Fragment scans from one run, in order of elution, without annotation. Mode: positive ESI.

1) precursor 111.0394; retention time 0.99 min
111.043: 72, 102.033: 45,
99.015: 36, 97.026: 86,
91.028: 43, 90.006: 38,
88.024: 100, 84.949: 38,
83.052: 27, 79.017: 48

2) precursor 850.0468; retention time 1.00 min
850.043: 17, 816.064: 19,
808.004: 100, 675.982: 38,
566.439: 19, 464.037: 19,
337.105: 16, 316.934: 17,
243.942: 16, 213.009: 16

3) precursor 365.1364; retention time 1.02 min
365.141: 100, 336.139: 34,
310.168: 31, 305.129: 46,
300.210: 39, 285.695: 31,
196.074: 34, 173.048: 34,
132.065: 35, 112.024: 32

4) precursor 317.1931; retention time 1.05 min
207.119: 22, 191.059: 22,
183.065: 24, 175.998: 25,
166.079: 23, 158.086: 47,
157.083: 100, 150.062: 64,
149.061: 57, 127.102: 24

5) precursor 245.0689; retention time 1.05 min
221.007: 68, 205.095: 71,
201.065: 100, 199.065: 78,
196.057: 73, 180.093: 94,
167.086: 68, 158.074: 72,
143.105: 80, 87.045: 68

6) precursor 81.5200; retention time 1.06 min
79.117: 14, 79.016: 100

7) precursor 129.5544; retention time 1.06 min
127.030: 57, 127.015: 64,
121.035: 61, 118.046: 61,
118.024: 100, 117.037: 68,
113.059: 89, 111.047: 93,
105.039: 71, 84.875: 75

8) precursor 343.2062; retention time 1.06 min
281.086: 11, 213.078: 11,
201.038: 11, 186.117: 13,
185.103: 14, 184.101: 19,
183.100: 100, 177.105: 10,
171.178: 12, 163.074: 28

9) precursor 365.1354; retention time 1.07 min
365.130: 100, 324.042: 21,
318.167: 23, 317.093: 24,
253.046: 18, 233.078: 19,
209.081: 21, 183.103: 23,
143.120: 26, 124.986: 20

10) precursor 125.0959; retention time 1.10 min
125.095: 100, 123.157: 24,
120.035: 27, 113.037: 47,
107.085: 54, 99.025: 30,
97.079: 28, 91.056: 27,
84.960: 65, 83.052: 29

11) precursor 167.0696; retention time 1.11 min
167.070: 100, 163.027: 37,
158.081: 33, 157.070: 47,
149.018: 37, 144.003: 34,
125.989: 58, 100.034: 39,
99.031: 38, 84.961: 55

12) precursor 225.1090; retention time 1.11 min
225.109: 100, 187.024: 49,
186.087: 44, 184.985: 45,
144.008: 48, 141.961: 48,
141.096: 46, 125.059: 56,
114.043: 46, 97.066: 56

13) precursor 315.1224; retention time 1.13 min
313.211: 23, 284.929: 23,
247.072: 50, 223.105: 22,
184.099: 43, 183.096: 48,
157.084: 65, 150.064: 28,
149.060: 100, 87.041: 21

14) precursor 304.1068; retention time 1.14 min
263.078: 46, 247.004: 50,
245.068: 100, 203.012: 35,
199.061: 48, 181.050: 35,
167.072: 39, 164.048: 39,
143.110: 48, 89.062: 38

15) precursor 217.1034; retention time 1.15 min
217.106: 100, 202.043: 22,
199.137: 20, 199.091: 24,
180.072: 22, 170.077: 24,
154.075: 26, 151.025: 23,
127.078: 22, 127.053: 22

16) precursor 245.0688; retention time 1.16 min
245.072: 100, 224.032: 55,
217.077: 63, 199.068: 96,
182.063: 54, 180.090: 100,
172.095: 55, 167.081: 80,
143.108: 55, 132.104: 57

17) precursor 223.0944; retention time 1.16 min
223.092: 100, 201.142: 47,
201.004: 37, 176.941: 40,
159.971: 58, 142.963: 38,
142.044: 44, 141.956: 42,
122.991: 36, 95.896: 37

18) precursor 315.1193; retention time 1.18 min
258.087: 12, 254.890: 12,
253.248: 12, 243.067: 12,
181.084: 19, 157.083: 41,
150.063: 14, 149.081: 12,
149.059: 100, 143.115: 13

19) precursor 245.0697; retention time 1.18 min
217.074: 89, 199.066: 100,
197.086: 71, 186.109: 64,
181.093: 78, 181.047: 63,
180.092: 62, 168.060: 66,
165.061: 63, 105.035: 66

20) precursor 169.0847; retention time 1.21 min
169.083: 100, 152.082: 65,
148.018: 65, 144.975: 43,
141.088: 68, 129.019: 43,
128.029: 50, 127.026: 44,
107.066: 57, 97.105: 48

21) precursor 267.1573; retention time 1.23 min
249.033: 85, 213.154: 77,
205.101: 77, 200.084: 76,
192.091: 100, 179.084: 76,
171.087: 84, 169.108: 79,
118.041: 85, 102.055: 79

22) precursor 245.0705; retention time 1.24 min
245.070: 73, 221.078: 64,
201.084: 55, 199.061: 100,
187.100: 49, 181.053: 72,
179.086: 71, 125.095: 49,
97.027: 49, 84.963: 71

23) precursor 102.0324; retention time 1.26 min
97.030: 58, 94.017: 14,
88.947: 9, 88.024: 100,
86.965: 9, 85.028: 29,
84.960: 25, 82.024: 19,
80.024: 34, 79.017: 100

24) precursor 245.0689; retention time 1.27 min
245.068: 100, 223.072: 45,
217.077: 96, 201.051: 47,
196.052: 51, 181.055: 51,
170.079: 54, 167.085: 47,
138.044: 45, 109.065: 46

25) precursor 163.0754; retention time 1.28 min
163.072: 57, 154.065: 45,
139.982: 100, 131.037: 42,
129.051: 36, 127.068: 31,
119.993: 43, 117.052: 31,
109.075: 27, 100.032: 30

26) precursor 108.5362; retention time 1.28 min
97.027: 97, 96.007: 89,
92.061: 27, 79.019: 100

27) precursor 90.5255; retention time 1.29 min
88.524: 48, 88.023: 100,
79.017: 55

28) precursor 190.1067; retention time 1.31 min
167.975: 100, 166.977: 44,
162.091: 42, 161.017: 42,
159.053: 83, 156.073: 50,
149.963: 92, 133.036: 52,
125.988: 69, 121.004: 47

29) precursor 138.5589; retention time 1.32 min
126.044: 82, 124.030: 79,
116.968: 89, 112.077: 97,
112.018: 79, 109.039: 74,
97.062: 71, 95.088: 100,
94.067: 98, 79.947: 97

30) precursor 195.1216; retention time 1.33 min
183.078: 55, 169.090: 65,
166.079: 61, 158.041: 56,
136.073: 100, 130.966: 59,
105.039: 60, 100.977: 55,
99.867: 60, 85.064: 54

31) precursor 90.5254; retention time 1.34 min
90.528: 100, 88.024: 97,
81.521: 93, 79.014: 48

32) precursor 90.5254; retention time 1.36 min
88.021: 39, 79.017: 100

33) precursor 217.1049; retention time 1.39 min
217.105: 100, 193.964: 19,
190.030: 21, 183.099: 32,
176.014: 18, 175.110: 17,
151.079: 19, 126.042: 17,
105.031: 25, 99.040: 19

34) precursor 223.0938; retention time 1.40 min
223.093: 100, 205.078: 32,
193.076: 34, 179.060: 32,
177.989: 34, 173.066: 31,
166.069: 30, 156.998: 29,
149.128: 30, 109.064: 32

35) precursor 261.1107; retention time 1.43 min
250.082: 57, 227.159: 77,
217.069: 69, 199.063: 62,
190.060: 56, 183.100: 83,
180.090: 94, 171.086: 100,
162.081: 87, 162.012: 67

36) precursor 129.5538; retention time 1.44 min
127.057: 60, 118.050: 57,
117.050: 87, 116.934: 68,
114.041: 54, 113.061: 96,
111.079: 69, 109.039: 100,
84.960: 58, 84.091: 58

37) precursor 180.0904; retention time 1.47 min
171.088: 100, 170.095: 26,
168.090: 24, 162.078: 29,
157.046: 49, 151.018: 29,
140.996: 31, 127.053: 24,
116.009: 32, 109.047: 32

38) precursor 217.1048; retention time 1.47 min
217.104: 100, 213.041: 33,
183.102: 55, 181.042: 25,
174.054: 26, 165.086: 36,
155.110: 48, 99.048: 27,
97.067: 28, 84.959: 30

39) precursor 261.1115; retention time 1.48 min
261.114: 100, 225.149: 18,
217.071: 17, 201.020: 16,
191.081: 13, 180.091: 49,
171.083: 21, 153.094: 14,
143.106: 56, 125.110: 14

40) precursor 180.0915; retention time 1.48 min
172.043: 27, 171.083: 100,
162.078: 48, 162.015: 22,
156.993: 34, 145.059: 27,
141.020: 23, 139.072: 24,
93.967: 24, 83.911: 24

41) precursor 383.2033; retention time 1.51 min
260.183: 31, 225.107: 93,
224.101: 36, 223.091: 100,
220.003: 36, 219.057: 28,
184.103: 36, 183.100: 95,
181.088: 40, 149.064: 30

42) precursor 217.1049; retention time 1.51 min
217.103: 100, 213.993: 20,
199.098: 41, 195.051: 18,
184.103: 20, 168.089: 18,
160.994: 24, 115.039: 22,
97.065: 25, 88.953: 17

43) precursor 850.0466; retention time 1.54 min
850.034: 61, 808.989: 38,
807.998: 100, 675.975: 22,
513.257: 17, 473.969: 20,
439.924: 20, 403.023: 17,
245.933: 21, 107.088: 22

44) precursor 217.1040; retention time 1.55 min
217.105: 100, 201.106: 41,
195.048: 25, 183.101: 51,
176.930: 24, 167.083: 23,
166.077: 26, 158.111: 30,
148.056: 38, 141.099: 29

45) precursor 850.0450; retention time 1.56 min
850.045: 26, 810.014: 29,
809.004: 26, 808.003: 100,
691.006: 20, 675.985: 28,
674.238: 21, 564.964: 22,
451.543: 21, 215.062: 25

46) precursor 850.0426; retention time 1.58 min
850.047: 77, 822.352: 22,
808.992: 32, 807.996: 100,
675.972: 21, 544.937: 22,
432.947: 20, 411.924: 21,
330.950: 24, 220.975: 22

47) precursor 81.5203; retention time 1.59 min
79.017: 100

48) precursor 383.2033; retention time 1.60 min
295.197: 23, 281.095: 21,
239.054: 19, 225.109: 41,
224.104: 28, 223.094: 68,
221.078: 27, 200.087: 22,
183.097: 100, 174.146: 20

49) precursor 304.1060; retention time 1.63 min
272.943: 45, 263.083: 90,
245.068: 99, 245.031: 39,
241.217: 48, 235.090: 46,
217.075: 53, 199.063: 100,
195.037: 38, 118.044: 51

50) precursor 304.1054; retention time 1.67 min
289.279: 38, 265.129: 34,
263.078: 44, 245.069: 62,
199.063: 100, 181.002: 33,
179.023: 33, 176.043: 38,
157.088: 31, 95.045: 33

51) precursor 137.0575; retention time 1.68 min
137.060: 100, 126.044: 62,
120.046: 41, 119.876: 45,
119.055: 72, 119.016: 41,
109.066: 36, 100.022: 22,
88.022: 58, 81.071: 51

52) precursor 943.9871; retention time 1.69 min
943.988: 100, 768.866: 37,
755.091: 46, 737.445: 49,
638.605: 41, 595.589: 45,
459.040: 38, 451.497: 60,
423.010: 43, 403.418: 38

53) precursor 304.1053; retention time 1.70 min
275.161: 30, 263.080: 40,
252.145: 32, 245.070: 100,
220.083: 31, 205.078: 32,
199.065: 78, 182.085: 31,
181.054: 32, 139.067: 30

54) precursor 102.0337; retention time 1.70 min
100.064: 6, 100.030: 17,
100.000: 4, 97.031: 20,
91.027: 26, 88.022: 100,
84.958: 25, 80.034: 21,
79.035: 24, 79.018: 89

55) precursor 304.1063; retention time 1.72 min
291.008: 46, 245.123: 39,
245.069: 100, 223.093: 47,
218.047: 38, 199.061: 77,
196.077: 55, 181.053: 60,
137.063: 45, 114.096: 41

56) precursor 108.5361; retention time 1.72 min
98.012: 84, 92.057: 91,
81.068: 100

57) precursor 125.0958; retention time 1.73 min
125.095: 100, 113.037: 31,
108.961: 18, 108.097: 35,
107.086: 21, 104.008: 22,
100.957: 25, 97.103: 28,
95.030: 35, 79.022: 39

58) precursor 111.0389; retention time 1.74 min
111.042: 15, 99.046: 8,
99.012: 61, 97.031: 15,
94.927: 59, 94.019: 52,
91.026: 17, 88.023: 100,
87.003: 56

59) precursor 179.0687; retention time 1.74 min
179.067: 100, 171.083: 35,
166.982: 39, 162.010: 48,
160.992: 41, 158.081: 40,
157.051: 46, 143.994: 48,
143.103: 96, 132.008: 36

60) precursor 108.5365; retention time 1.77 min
99.675: 12, 98.746: 11,
98.512: 100, 97.670: 14,
88.509: 29, 87.003: 13

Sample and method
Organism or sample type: Homo sapiens
Instrument: maXis (Bruker Daltonics maXis series)
Preparation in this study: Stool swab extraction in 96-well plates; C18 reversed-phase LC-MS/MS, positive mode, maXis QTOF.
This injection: material: human stool
Title: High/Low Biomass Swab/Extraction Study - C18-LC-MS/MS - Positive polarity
